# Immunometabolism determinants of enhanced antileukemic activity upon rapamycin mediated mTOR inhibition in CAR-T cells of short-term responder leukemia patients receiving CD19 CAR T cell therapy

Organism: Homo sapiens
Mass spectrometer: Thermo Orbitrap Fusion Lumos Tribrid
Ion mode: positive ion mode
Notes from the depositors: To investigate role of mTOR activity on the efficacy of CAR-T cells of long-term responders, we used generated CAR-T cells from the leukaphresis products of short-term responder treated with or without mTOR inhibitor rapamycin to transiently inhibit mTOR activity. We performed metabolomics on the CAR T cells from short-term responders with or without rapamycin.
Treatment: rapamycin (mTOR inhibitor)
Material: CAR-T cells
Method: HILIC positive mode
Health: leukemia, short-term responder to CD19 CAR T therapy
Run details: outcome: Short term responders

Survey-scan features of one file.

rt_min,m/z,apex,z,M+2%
14.04,97.9913,5.3e5,-,-
14.04,153.9790,3.0e5,-,-
14.05,125.1073,4.8e5,-,-
14.05,156.9777,1.9e5,1,-
14.05,272.9371,1.6e5,-,-
14.07,106.0862,4.9e5,-,-
14.08,154.9903,1.8e5,-,-
14.09,97.9913,4.6e5,-,-
14.10,106.0862,5.2e5,-,-
14.10,315.9641,2.2e5,-,-
14.11,125.1073,5.0e5,-,-
14.11,111.9844,1.8e5,-,-
14.15,74.0964,8.5e5,-,-
14.17,124.0869,2.4e5,-,-
14.19,139.9880,5.4e5,-,-
14.19,104.9923,4.3e5,-,-
14.20,106.0863,5.1e5,-,-
14.22,125.1073,5.0e5,-,-
14.22,102.1277,4.5e5,-,-
14.26,104.9923,4.6e5,-,-
14.26,124.0869,2.4e5,-,-
14.29,102.1277,4.6e5,-,-
14.29,97.9913,3.9e5,-,-
14.31,125.1073,5.2e5,-,-
14.34,106.0863,5.1e5,-,-
14.35,206.9919,2.0e5,-,-
14.36,165.9653,2.9e5,1,-
14.37,106.0863,5.4e5,-,-
14.38,124.0869,2.4e5,-,-
14.39,102.1277,4.3e5,-,-
14.39,204.9949,3.9e5,-,-
14.40,208.9907,1.4e5,-,-
14.42,186.9954,1.9e5,-,-
14.43,118.1226,4.4e5,-,-
14.43,124.0869,2.7e5,-,-
14.46,97.9913,4.2e5,-,-
14.46,168.1230,2.3e5,-,-
14.48,102.1277,4.5e5,-,-
14.49,223.1178,1.7e5,-,-
14.50,163.9685,4.5e5,-,-
14.50,118.1226,4.3e5,-,-
14.50,167.9641,1.7e5,-,-
14.51,74.0964,1.0e6,-,-
14.51,97.9913,4.0e5,-,-
14.52,125.1073,5.7e5,-,-
14.53,242.9827,1.2e5,-,-
14.55,139.0180,2.6e5,-,-
14.57,327.0083,2.0e5,-,-
14.60,195.1228,1.1e6,1,-
14.60,179.0354,7.9e5,-,-
14.61,104.9923,6.0e5,-,-
14.61,97.9913,4.0e5,-,-
14.61,124.0869,2.6e5,-,-
14.62,98.9752,3.6e5,-,-
14.64,173.0785,2.9e5,-,-
14.65,139.0179,2.6e5,-,-
14.65,268.9986,2.0e5,-,-
14.65,280.9543,1.7e5,-,-
14.68,118.1226,4.4e5,-,-
14.68,199.9990,2.8e5,-,-
14.68,149.0598,1.4e5,-,-
14.71,102.1277,4.7e5,-,-
14.73,124.0869,2.7e5,-,-
14.73,278.9542,2.2e5,-,-
14.73,305.9672,1.4e5,-,-
14.74,106.0862,5.1e5,-,-
14.76,122.0812,1.2e5,-,-
14.77,262.9817,5.0e5,-,-
14.77,97.9913,4.7e5,-,-
14.78,102.1277,4.6e5,-,-
14.78,130.1591,3.7e5,1,-
14.78,98.9752,3.5e5,-,-
14.80,106.0862,4.8e5,-,-
14.80,309.9924,1.4e5,-,-
14.81,139.0179,2.9e5,-,-
14.82,151.0965,8.6e5,-,-
14.82,181.0329,3.7e5,-,-
14.82,89.0597,1.8e5,-,-
14.82,162.0087,1.6e5,-,-
14.83,124.0869,2.6e5,-,-
14.84,130.1590,3.8e5,-,-
14.85,240.1444,1.7e5,-,-
14.87,130.1589,4.1e5,-,-
14.89,106.0862,5.6e5,-,-
14.90,118.1226,4.6e5,-,-
14.90,288.2537,3.0e5,-,-
14.91,102.1277,4.6e5,-,-
14.91,198.9894,1.8e5,-,-
14.91,311.1857,1.5e5,-,-
14.92,139.0179,2.7e5,-,-
14.93,228.1960,2.6e5,-,-
14.93,338.3421,1.6e5,1,-
14.96,125.1073,7.1e5,-,-
14.96,158.9725,1.2e5,-,-
14.97,74.0964,9.8e5,-,-
14.99,123.0553,2.1e5,-,-
15.01,97.0760,3.6e5,-,-
15.01,87.0552,2.6e5,-,-
15.01,86.0600,2.6e5,-,-
15.02,119.0815,6.0e5,-,-
15.02,74.0600,4.9e5,-,-
15.02,196.1192,4.6e5,-,-
15.02,129.1022,4.5e5,-,-
15.02,130.0974,3.9e5,-,-
15.02,101.1072,3.1e5,-,-
15.02,113.0709,3.0e5,-,-
15.02,75.0552,2.6e5,-,-
15.02,111.0792,2.0e5,-,-
15.02,84.0556,1.4e5,-,-
15.02,84.0443,1.4e5,-,-
15.02,120.1019,1.3e5,-,-
15.03,88.0756,8.6e5,-,-
15.03,127.0865,3.3e5,-,-
15.03,109.0759,2.4e5,-,-
15.04,89.0709,4.0e5,-,-
15.04,99.0682,4.0e5,-,-
15.05,102.0549,8.7e5,-,-
15.05,75.0552,3.2e5,-,-
15.05,202.1087,2.9e5,1,-
15.05,80.1309,2.8e5,-,-
15.05,110.0712,2.7e5,-,-
15.05,96.0682,2.3e5,-,-
15.05,123.0554,2.3e5,-,-
15.05,125.0820,1.5e5,-,-
15.06,103.0865,1.3e6,-,-
15.06,119.0815,7.5e5,-,-
15.06,117.0658,4.3e5,-,-
15.06,104.0706,3.6e5,-,-
15.06,115.0865,3.1e5,-,-
15.06,88.0950,2.3e5,-,-
15.06,112.0505,2.2e5,-,-
15.07,81.0447,1.1e6,-,-
15.07,98.0749,3.2e5,-,-
15.07,121.0635,1.4e5,-,-
15.08,101.1073,5.2e5,-,-
15.09,97.0761,7.7e5,1,-
15.09,129.1021,7.4e5,-,-
15.09,125.0838,6.6e5,-,-
15.09,113.0709,5.9e5,-,-
15.09,114.1025,5.7e5,-,-
15.09,89.0709,5.5e5,-,-
15.09,117.1022,3.7e5,-,-
15.09,86.0964,2.2e5,-,-
15.10,72.0682,6.6e5,-,-
15.10,74.0600,5.8e5,-,-
15.10,239.1140,3.4e5,-,-
15.10,116.0818,1.5e5,-,-
15.10,98.0675,1.5e5,-,-
15.11,72.0807,1.2e6,-,-
15.11,113.1073,1.0e6,-,-
15.11,130.1338,9.9e5,-,-
15.11,86.0600,5.5e5,1,-
15.11,89.1073,3.7e5,-,-
15.12,124.0814,6.2e5,-,-
15.12,124.0910,6.1e5,-,-
15.12,109.0760,4.9e5,-,-
15.13,131.1178,2.4e5,-,-
15.13,141.0658,1.7e5,-,-
15.13,123.0555,1.6e5,-,-
15.13,102.0549,9.4e5,-,-
15.13,99.0916,7.3e5,-,-
15.13,101.1073,5.9e5,-,-
15.13,87.0553,5.6e5,-,-
15.13,88.0950,4.6e5,-,-
15.13,75.0552,3.9e5,-,-
15.13,70.0651,3.1e5,-,-
15.13,130.0862,1.4e5,-,-
15.14,179.0928,1.4e6,1,-
15.14,125.0838,1.3e6,-,-
15.14,97.0760,1.1e6,1,-
15.14,113.0709,8.5e5,-,-
15.14,99.0790,8.3e5,1,-
15.14,95.0603,4.2e5,-,-
15.14,112.0505,4.0e5,-,-
15.14,115.0502,3.9e5,-,-
15.14,111.0665,3.0e5,-,-
15.14,153.0771,2.9e5,-,-
15.14,97.0635,2.2e5,-,-
15.14,86.0838,1.7e5,-,-
15.14,105.0699,1.5e5,-,-
15.14,147.1128,1.2e5,-,-
15.15,81.0447,1.4e6,-,-
15.15,72.0681,8.9e5,1,-
15.15,139.0740,6.1e5,-,-
15.15,126.0660,2.9e5,-,-
15.15,137.0948,1.9e5,-,-
15.16,114.1025,1.2e6,-,-
15.16,130.1338,1.1e6,-,-
15.17,72.0807,1.3e6,-,-
15.17,130.0974,1.1e6,-,-
15.17,102.0549,9.2e5,1,-
15.17,129.1021,8.3e5,-,-
15.17,110.0712,7.3e5,-,-
15.17,127.0865,7.2e5,-,-
15.17,115.0866,6.8e5,-,-
15.17,86.0600,6.7e5,-,-
15.17,95.0603,4.2e5,-,-
15.17,75.0553,3.9e5,-,-
15.17,76.0393,3.3e5,-,-
15.17,82.0525,2.4e5,-,-
